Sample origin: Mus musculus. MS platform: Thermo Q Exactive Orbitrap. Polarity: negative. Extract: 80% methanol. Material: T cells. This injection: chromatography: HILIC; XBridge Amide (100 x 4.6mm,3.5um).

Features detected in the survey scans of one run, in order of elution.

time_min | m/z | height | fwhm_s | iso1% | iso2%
21.21 | 129.0960 | 2.5e4 | 16 | - | -
21.27 | 89.0352 | 6.0e4 | 7 | - | -
21.27 | 119.0002 | 4.4e4 | 49 | - | -
21.33 | 129.0194 | 9.5e4 | 31 | - | -
21.33 | 89.0342 | 8.1e4 | 10 | - | -
21.33 | 131.0660 | 5.4e4 | 42 | - | -
21.33 | 119.0495 | 2.8e4 | 16 | - | -
21.38 | 130.0827 | 7.5e4 | 24 | - | -
21.41 | 119.0308 | 1.1e5 | 31 | - | -
21.41 | 129.0512 | 6.3e4 | 21 | - | -
21.41 | 116.0682 | 3.0e4 | 19 | - | -
21.44 | 92.0345 | 3.9e5 | 14 | - | -
21.44 | 129.0511 | 6.7e4 | 26 | - | -
21.47 | 89.0342 | 5.9e4 | 28 | - | -
21.47 | 119.0695 | 4.8e4 | 32 | - | -
21.50 | 130.0510 | 1.5e5 | 41 | 14 | -
21.50 | 89.1135 | 1.3e5 | 12 | - | -
21.50 | 89.0152 | 9.5e4 | 12 | - | -
21.50 | 116.0759 | 3.6e4 | 33 | - | -
21.50 | 130.2441 | 3.1e4 | 9 | - | -
21.50 | 129.2107 | 2.6e4 | 9 | - | -
21.50 | 131.2299 | 2.4e4 | 14 | - | -
21.53 | 119.0310 | 1.0e5 | 28 | - | -
21.53 | 131.0618 | 3.7e4 | 7 | - | -
21.56 | 88.9360 | 2.3e5 | 25 | - | -
21.56 | 118.8980 | 8.6e4 | 50 | - | -
21.56 | 129.9311 | 5.7e4 | 14 | - | -
21.59 | 89.0025 | 1.3e5 | 14 | - | -
21.62 | 131.0349 | 1.4e5 | 43 | - | -
21.62 | 130.2428 | 6.6e4 | 16 | - | -
21.62 | 129.2095 | 6.0e4 | 21 | - | -
21.62 | 131.0765 | 5.4e4 | 21 | - | -
21.62 | 131.2287 | 4.8e4 | 21 | - | -
21.62 | 60.0194 | 2.7e4 | 19 | - | -
21.65 | 89.0474 | 1.3e5 | 7 | - | -
21.65 | 129.0515 | 4.9e4 | 9 | - | -
21.65 | 130.1277 | 3.2e4 | 7 | - | -
21.71 | 119.0307 | 1.2e5 | 18 | - | -
21.73 | 75.0088 | 4.3e5 | 7 | - | -
21.73 | 89.1127 | 2.7e5 | 21 | - | -
21.73 | 119.1711 | 9.8e4 | 25 | - | -
21.76 | 136.0403 | 4.3e5 | 12 | - | -
21.76 | 129.0194 | 8.2e4 | 41 | - | -
21.79 | 89.0017 | 1.1e5 | 14 | - | -
21.79 | 118.9999 | 4.5e4 | 25 | - | -
21.82 | 89.0147 | 7.2e4 | 9 | - | -
21.85 | 75.0089 | 4.2e5 | 21 | - | -
21.85 | 130.0824 | 6.7e4 | 35 | - | -
21.85 | 131.0661 | 4.8e4 | 62 | - | -
21.85 | 118.8998 | 4.8e4 | 16 | - | -
21.88 | 129.0506 | 6.0e4 | 18 | - | -
21.88 | 119.0494 | 2.9e4 | 27 | - | -
21.91 | 89.0470 | 1.1e5 | 13 | - | -
21.94 | 119.0253 | 2.5e4 | 67 | - | -
22.00 | 119.0193 | 4.1e4 | 16 | - | -
22.03 | 119.0500 | 2.4e4 | 23 | - | -
22.06 | 119.0304 | 1.1e5 | 22 | - | -
22.09 | 103.0400 | 4.2e5 | 95 | - | -
22.09 | 129.0510 | 6.0e4 | 25 | - | -
22.12 | 89.0344 | 5.1e4 | 20 | - | -
22.24 | 131.0350 | 1.1e5 | 23 | - | -
22.27 | 75.0089 | 4.0e5 | 23 | - | -
22.27 | 92.0346 | 2.7e5 | 23 | - | -
22.27 | 119.0306 | 1.3e5 | 18 | - | -
22.27 | 88.9372 | 1.1e5 | 20 | - | -
22.27 | 89.0471 | 9.7e4 | 36 | - | -
22.27 | 129.0194 | 8.9e4 | 21 | - | -
22.27 | 118.8997 | 5.9e4 | 21 | - | -
22.27 | 89.0149 | 5.4e4 | 11 | - | -
22.27 | 128.9031 | 2.8e4 | 29 | - | -
22.27 | 232.9244 | 2.3e4 | 18 | - | -
22.30 | 130.0826 | 7.0e4 | 52 | - | -
22.33 | 130.0510 | 1.2e5 | 38 | - | -
22.48 | 119.0700 | 5.1e4 | 29 | - | -
22.54 | 119.0306 | 1.2e5 | 27 | - | -
22.54 | 129.0512 | 4.7e4 | 39 | - | -
22.57 | 89.1128 | 1.9e5 | 27 | - | -
22.57 | 119.1714 | 1.0e5 | 27 | - | -
22.57 | 89.0342 | 4.7e4 | 18 | - | -
22.60 | 88.9372 | 9.0e4 | 14 | - | -
22.66 | 92.0346 | 2.4e5 | 18 | - | -
22.66 | 119.0308 | 1.5e5 | 22 | - | -
22.66 | 131.0349 | 9.8e4 | 39 | - | -
22.66 | 130.0825 | 7.0e4 | 45 | - | -
22.66 | 145.0509 | 5.6e4 | 32 | - | -
22.66 | 131.0661 | 4.7e4 | 22 | - | -
22.69 | 89.0471 | 9.2e4 | 20 | - | -
22.69 | 89.0015 | 8.3e4 | 16 | - | -
22.69 | 119.0692 | 4.9e4 | 9 | - | -
22.69 | 118.9992 | 4.5e4 | 16 | - | -
22.72 | 131.0905 | 4.6e5 | 16 | - | -
22.72 | 119.0196 | 3.8e4 | 18 | - | -
22.72 | 119.0492 | 3.1e4 | 34 | - | -
22.78 | 131.0765 | 3.7e4 | 99 | - | -
22.87 | 75.0089 | 3.2e5 | 9 | - | -
22.87 | 119.0495 | 3.4e4 | 18 | - | -
22.93 | 89.0023 | 8.0e4 | 20 | - | -
22.93 | 149.0455 | 2.8e4 | 65 | - | -
22.96 | 92.0346 | 2.4e5 | 23 | - | -
22.96 | 89.0219 | 1.6e5 | 25 | - | -
22.96 | 119.1713 | 9.3e4 | 9 | - | -
22.96 | 129.2097 | 4.0e4 | 38 | - | -
22.99 | 119.0306 | 1.3e5 | 65 | - | -
22.99 | 89.0466 | 7.4e4 | 21 | - | -
23.02 | 130.0510 | 1.0e5 | 36 | - | -
23.02 | 130.0825 | 5.7e4 | 57 | - | -
23.02 | 119.0001 | 5.6e4 | 18 | - | -
23.02 | 145.0508 | 4.7e4 | 47 | - | -
23.11 | 88.9360 | 1.3e5 | 16 | - | -
23.14 | 89.0329 | 3.3e4 | 18 | - | -
23.17 | 89.0473 | 7.4e4 | 27 | - | -
23.23 | 129.0194 | 8.2e4 | 47 | - | -
23.23 | 119.0692 | 5.2e4 | 13 | - | -
23.23 | 223.0200 | 2.8e4 | 13 | - | -
23.25 | 129.0512 | 4.8e4 | 39 | - | -
23.29 | 92.0346 | 1.9e5 | 18 | - | -
23.29 | 89.0151 | 3.6e4 | 27 | - | -
23.32 | 131.0349 | 9.7e4 | 60 | - | -
23.37 | 89.1132 | 8.9e4 | 14 | - | -
23.40 | 119.0006 | 5.7e4 | 18 | - | -
23.40 | 129.0517 | 3.2e4 | 9 | - | -
23.43 | 88.9371 | 8.7e4 | 9 | - | -
23.43 | 129.0511 | 3.6e4 | 32 | - | -
23.43 | 89.0345 | 3.3e4 | 13 | - | -
23.43 | 128.9027 | 2.4e4 | 23 | - | -
23.46 | 130.0826 | 5.0e4 | 27 | - | -
23.46 | 60.0184 | 3.3e4 | 27 | - | -
23.46 | 119.0500 | 3.0e4 | 16 | - | -
23.58 | 118.8995 | 6.6e4 | 34 | - | -
23.58 | 89.0179 | 2.6e4 | 16 | - | -
23.61 | 119.0198 | 3.9e4 | 57 | - | -
23.64 | 92.0346 | 1.8e5 | 13 | - | -
23.64 | 89.0151 | 3.4e4 | 11 | - | -
23.67 | 89.0467 | 5.6e4 | 11 | - | -
23.67 | 129.0505 | 2.9e4 | 13 | - | -
23.74 | 89.1128 | 1.2e5 | 16 | - | -
23.74 | 119.1715 | 1.1e5 | 13 | - | -
23.74 | 88.9361 | 7.9e4 | 22 | - | -
23.74 | 118.8978 | 7.3e4 | 14 | - | -
23.74 | 223.0198 | 2.3e4 | 25 | - | -
23.77 | 119.0306 | 1.2e5 | 27 | - | -
23.77 | 89.0221 | 1.0e5 | 31 | - | -
23.77 | 89.0477 | 5.0e4 | 16 | - | -
23.77 | 60.0177 | 3.0e4 | 24 | - | -
23.92 | 130.0824 | 5.0e4 | 56 | - | -
24.04 | 98.9667 | 2.8e5 | 24 | - | -
24.04 | 119.0306 | 1.2e5 | 20 | - | -
24.04 | 89.0221 | 9.5e4 | 36 | - | -
24.07 | 87.0090 | 3.7e5 | 40 | - | -
24.07 | 89.0219 | 9.2e4 | 36 | - | -
24.07 | 89.0468 | 5.0e4 | 34 | - | -
24.07 | 89.0015 | 4.7e4 | 33 | - | -
24.13 | 88.9371 | 5.8e4 | 20 | - | -
24.13 | 142.9961 | 2.6e4 | 78 | - | -
24.16 | 130.0831 | 4.4e4 | 33 | - | -
24.19 | 60.9929 | 2.2e5 | 126 | - | -
24.19 | 119.0307 | 1.2e5 | 29 | - | -
24.22 | 129.0194 | 6.4e4 | 60 | - | -
24.22 | 119.0006 | 4.9e4 | 24 | - | -
24.22 | 119.0191 | 3.4e4 | 9 | - | -
24.25 | 129.0511 | 2.6e4 | 42 | - | -
24.28 | 119.1711 | 9.4e4 | 16 | - | -
24.31 | 131.0349 | 6.0e4 | 11 | - | -
24.37 | 130.0510 | 6.6e4 | 18 | - | -
24.40 | 114.9802 | 2.8e4 | 29 | - | -
24.49 | 158.9701 | 2.6e4 | 111 | - | -
24.52 | 98.9667 | 3.2e5 | 16 | - | -
24.58 | 130.0509 | 7.1e4 | 9 | - | -
24.58 | 119.0504 | 3.0e4 | 5 | - | -
24.58 | 89.0346 | 2.7e4 | 13 | - | -
24.58 | 178.8434 | 2.6e4 | 14 | - | -
24.61 | 176.8433 | 3.2e4 | 30 | - | -
24.67 | 87.0090 | 3.6e5 | 30 | - | -
24.67 | 94.9806 | 2.2e5 | 50 | - | -
24.67 | 166.9837 | 1.1e5 | 270 | - | -
24.67 | 129.9325 | 3.9e4 | 12 | - | -
24.70 | 291.0271 | 1.4e5 | 18 | - | -
24.70 | 391.0211 | 1.1e5 | 18 | - | -
24.70 | 155.0083 | 2.4e4 | 41 | - | -
24.73 | 61.9882 | 2.1e5 | 16 | - | -
24.73 | 92.0346 | 1.3e5 | 38 | - | -
24.79 | 131.0349 | 8.5e4 | 29 | - | -
24.82 | 119.0687 | 5.2e4 | 16 | - | -
24.82 | 287.9111 | 2.6e4 | 23 | - | -
24.87 | 88.9370 | 7.6e4 | 11 | - | -
